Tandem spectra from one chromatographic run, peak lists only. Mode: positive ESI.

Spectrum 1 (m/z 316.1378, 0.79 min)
s 25-100%: 228.1294 316.1406
m 5-25%: 95.0831 136.1098 149.0598 158.1220 196.0610 220.8924 221.8668 229.1276 230.1244 238.1225 260.9967 292.9112 296.9111 299.9006

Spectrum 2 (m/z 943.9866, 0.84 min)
s 25-100%: 943.9997
m 5-25%: 386.9775 424.8274 598.8334 636.9211 670.9675 736.9375 769.1550
w 0-5%: 158.9501

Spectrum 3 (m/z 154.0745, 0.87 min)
s 25-100%: 87.0279 92.0575 95.0861 106.9990 119.0048 142.9855 151.0369
m 5-25%: 143.0571

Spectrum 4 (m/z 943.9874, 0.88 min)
s 25-100%: 943.9890
m 5-25%: 336.9482 526.9285 717.9189 779.4718
w 0-5%: 426.8128 721.8050 812.0623 832.0856 926.9891

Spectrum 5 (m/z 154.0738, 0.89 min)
s 25-100%: 134.0614 141.0340 154.0736
m 5-25%: 90.9500 100.9319 110.0597 125.0003 133.0126 136.1015 137.1069 144.0277
w 0-5%: 124.9680

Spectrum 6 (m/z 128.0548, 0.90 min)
s 25-100%: 114.0425
m 5-25%: 99.1168

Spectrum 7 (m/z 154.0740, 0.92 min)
s 25-100%: 105.0386 114.0429 132.0429 154.0753
m 5-25%: 96.0314 102.9690 116.9827 125.0512 127.0055 133.0145 137.1073 138.0515 141.0494

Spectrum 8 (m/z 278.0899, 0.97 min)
s 25-100%: 209.0729 222.8989 226.9312 235.0324 237.0611 251.0780
m 5-25%: 134.0199 171.0997 173.0500 218.1078 219.0501 220.0610 221.0683 231.1310 237.2327 248.0646 248.9447 262.1101

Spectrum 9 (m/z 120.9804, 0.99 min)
s 25-100%: 84.9586
m 5-25%: 85.9647 102.9690 102.9883 120.9798

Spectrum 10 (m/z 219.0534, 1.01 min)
s 25-100%: 145.0709 189.0443 209.0730 217.1075 219.0556
m 5-25%: 105.0357 112.9900 133.0212 139.0346 154.9500 157.0183 183.0976 184.0598 191.0563 192.0651 200.9822 201.0173 207.0508 207.0842 210.0742

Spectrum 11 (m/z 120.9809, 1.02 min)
s 25-100%: 84.9590 102.9716
m 5-25%: 120.9805

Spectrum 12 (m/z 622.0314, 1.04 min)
s 25-100%: 622.0349
m 5-25%: 207.9914 228.9717 246.9244 274.9257 288.9363 349.9511 372.3904 393.9899 411.4311 411.9785 427.4235 430.8668 431.0400 441.2301 446.9785 455.9783 477.9806 485.4545 529.3490 531.7902 540.0067 542.0062 547.5295 558.0192
w 0-5%: 314.8523 371.3372 493.9859

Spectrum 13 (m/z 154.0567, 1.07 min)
s 25-100%: 125.0014 125.0589 132.0448 149.0110
m 5-25%: 111.0464 112.9920 117.9321 118.0939 132.0805 142.9804
w 0-5%: 106.9621

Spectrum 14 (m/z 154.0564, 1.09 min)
s 25-100%: 99.0166 136.9753 137.1038

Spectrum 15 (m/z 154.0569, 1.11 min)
s 25-100%: 154.0567
m 5-25%: 124.9984 132.0441 133.9792 136.9471

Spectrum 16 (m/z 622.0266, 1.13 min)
s 25-100%: 622.0328
m 5-25%: 247.9334 455.9977 540.0010 565.9015
w 0-5%: 229.9509 269.9432 287.9428 292.9211 334.9409 381.8371 415.9751 431.9897 439.0847 452.7764 475.9849 477.8730 534.8754 535.1440 555.3586 558.5828 559.3815 567.9305 576.9321

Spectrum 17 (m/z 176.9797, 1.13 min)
s 25-100%: 97.9682 125.0048 139.9602 141.9548 153.9594 158.9653 159.9694 171.0026

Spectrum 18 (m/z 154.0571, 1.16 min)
s 25-100%: 97.0060 105.0370 124.9997 125.9591 132.0415 135.0892 154.0597
m 5-25%: 133.9742 136.0870 141.9994 142.9990

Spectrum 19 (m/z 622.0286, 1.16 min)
s 25-100%: 622.0268
m 5-25%: 248.9194 266.9316 329.9599 331.9615 350.9417 351.0107 361.8825 376.8145 383.9058 391.9694 487.8350 515.2024 540.0058 558.0104 564.2214 576.8646 590.3550 605.4978 607.7794 618.9246
w 0-5%: 226.9546 246.9225 290.9293 391.3983 534.9372 538.4113

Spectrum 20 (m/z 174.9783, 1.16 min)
s 25-100%: 156.9704 174.9749
m 5-25%: 99.0697 130.0638 138.9786 154.0534 155.9525
w 0-5%: 138.9480

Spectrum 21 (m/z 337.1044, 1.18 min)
s 25-100%: 337.1022
m 5-25%: 99.0820 191.1216 193.1462 229.0344 260.9170 302.8903 320.1934

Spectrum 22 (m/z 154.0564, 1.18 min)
s 25-100%: 154.0555
m 5-25%: 116.9759 119.0412 125.9595 132.0420 133.0372 134.9963 141.0508

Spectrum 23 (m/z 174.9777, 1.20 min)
s 25-100%: 119.0331 132.0368 154.0568 154.0789 156.9796
m 5-25%: 138.9624 139.9607 156.9615 157.9909
w 0-5%: 132.1234 158.9498

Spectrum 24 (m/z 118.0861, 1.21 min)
s 25-100%: 118.0847
m 5-25%: 115.5044
w 0-5%: 108.9567

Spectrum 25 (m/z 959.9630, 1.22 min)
s 25-100%: 959.9636
m 5-25%: 323.0771 490.9617 650.8260 677.9765 678.0728 702.7996 791.9830 826.9338 835.6204 836.2670 840.7996 843.9904 845.6290 846.1586 856.6785 859.2017 885.1232 950.9670 957.9828
w 0-5%: 955.0624

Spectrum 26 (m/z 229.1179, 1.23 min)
s 25-100%: 86.1019 95.0883 172.9802 177.9792 194.9893 205.0341
m 5-25%: 116.0665

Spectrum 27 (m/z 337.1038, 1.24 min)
s 25-100%: 335.1349 337.1058
m 5-25%: 247.0196 309.1411 319.9210 326.9032 335.2400

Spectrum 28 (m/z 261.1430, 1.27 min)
s 25-100%: 132.1060 261.1410
m 5-25%: 176.9815 213.0932 232.0476 243.1004 244.9345 254.8672

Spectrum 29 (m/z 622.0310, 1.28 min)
s 25-100%: 622.0309
m 5-25%: 196.9608 248.9194 270.9246 288.9334 313.3368 333.9680 421.8333 427.7716 464.8797 475.9813 496.5137 521.4514 526.9980 557.9937 567.8184
w 0-5%: 269.9323 331.9418 402.9777 456.0356 539.9967 575.8497 585.8367

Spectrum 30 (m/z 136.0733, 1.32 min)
s 25-100%: 136.0728
m 5-25%: 106.9899

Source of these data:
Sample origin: Homo sapiens
Instrument: maXis
This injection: clinical group: healthy; extract: ethanol-water 1:1; material: facial skin swab; method: C18 reverse phase, ESI positive, maXis
Study: Shiseido skin samples
Accession: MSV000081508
